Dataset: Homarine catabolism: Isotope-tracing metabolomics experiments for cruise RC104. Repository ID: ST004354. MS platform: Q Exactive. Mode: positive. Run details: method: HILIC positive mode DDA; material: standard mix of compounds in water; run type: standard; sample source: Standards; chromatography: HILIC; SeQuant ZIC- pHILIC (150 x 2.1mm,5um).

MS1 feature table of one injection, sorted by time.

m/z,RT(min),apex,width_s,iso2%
332.1700,1.65,9.0e3,21,-
277.0656,1.65,8.8e3,11,-
216.1228,1.68,3.7e4,24,-
362.1805,1.68,3.3e4,25,-
328.1243,1.68,2.8e4,11,-
103.0393,1.68,2.4e4,28,-
165.1947,1.68,2.4e4,20,-
241.1043,1.68,2.3e4,22,-
98.0604,1.68,2.1e4,31,-
89.0602,1.68,1.8e4,25,-
226.1992,1.68,1.8e4,30,-
310.1856,1.68,1.5e4,18,-
229.1069,1.68,1.4e4,14,-
241.1332,1.68,1.4e4,24,-
199.0964,1.68,1.2e4,22,-
346.2220,1.68,8.9e3,13,-
290.1958,1.68,8.7e3,30,-
244.1541,1.68,8.4e3,15,-
186.1124,1.68,8.0e3,11,-
245.1130,1.70,3.1e4,24,-
83.0560,1.70,1.9e4,34,-
279.0930,1.70,1.8e4,31,-
276.1804,1.70,1.8e4,24,-
346.0624,1.70,1.1e4,13,-
230.1748,1.70,9.3e3,40,-
113.0963,1.70,8.2e3,17,-
269.0992,1.70,8.0e3,20,-
275.1121,1.72,2.0e4,24,-
105.0701,1.72,9.1e3,26,-
158.0811,1.74,2.9e4,25,-
151.1790,1.74,2.1e4,24,-
239.0887,1.74,1.9e4,32,-
206.1021,1.74,1.6e4,27,-
123.1169,1.74,1.6e4,25,-
232.1541,1.74,1.3e4,31,-
247.1803,1.74,1.2e4,34,-
97.0652,1.74,1.0e4,44,-
73.0654,1.74,9.5e3,44,-
209.1535,1.74,8.2e3,26,-
71.0498,1.77,3.9e4,28,-
248.0949,1.77,3.4e4,15,-
134.0811,1.77,3.1e4,19,-
244.1905,1.77,2.8e4,17,-
243.0835,1.77,2.0e4,14,-
249.1524,1.77,1.2e4,30,-
708.5106,1.77,1.1e4,15,-
273.0732,1.77,1.1e4,15,-
169.0494,1.77,1.0e4,33,-
274.1646,1.77,9.2e3,11,-
153.0909,1.77,8.5e3,20,-
226.1799,1.79,2.7e4,24,-
311.1022,1.79,2.0e4,12,-
99.0444,1.79,1.5e4,35,-
355.3679,1.79,1.1e4,36,-
294.2060,1.79,8.5e3,34,-
157.1334,1.82,2.7e4,25,-
142.1225,1.82,1.9e4,54,-
116.1071,1.82,1.7e4,27,-
111.0807,1.82,1.3e4,34,-
136.0968,1.82,1.2e4,17,-
152.1069,1.82,7.9e3,29,-
197.1647,1.84,2.1e4,28,-
257.0419,1.84,2.0e4,10,-
182.2212,1.84,1.9e4,23,-
286.1798,1.84,1.2e4,41,-
263.0500,1.84,1.1e4,11,-
289.2482,1.84,9.7e3,14,-
108.0577,1.84,9.4e3,124,-
174.1124,1.84,9.1e3,24,-
388.2535,1.84,8.6e3,14,-
136.1571,1.86,3.7e4,23,-
95.0859,1.86,3.6e4,38,-
197.1171,1.86,1.6e4,31,-
109.1014,1.86,1.2e4,52,-
344.2275,1.86,1.2e4,13,-
278.1231,1.86,1.2e4,26,-
205.1069,1.88,2.2e4,10,-
135.1015,1.88,1.5e4,33,-
127.0754,1.88,1.1e4,37,-
158.1175,1.88,8.4e3,33,-
108.0684,1.88,7.8e3,19,-
268.1032,1.91,3.7e4,17,-
177.0401,1.91,2.3e4,14,-
308.1699,1.91,1.3e4,21,-
302.1959,1.91,1.1e4,17,-
125.0961,1.91,1.0e4,23,-
152.1280,1.91,8.7e3,24,-
299.1097,1.93,4.1e4,11,-
294.1543,1.93,3.5e4,17,-
300.2013,1.93,1.9e4,13,-
326.0593,1.93,1.5e4,14,-
191.0912,1.93,1.5e4,14,-
205.0350,1.93,1.0e4,16,-
169.1222,1.93,1.0e4,35,-
121.0887,1.93,9.7e3,27,-
126.0550,1.93,8.9e3,28,-
291.1547,1.93,8.8e3,10,-
185.1171,1.93,8.7e3,24,-
277.1279,1.95,3.7e4,14,-
84.0579,1.95,3.5e4,18,-
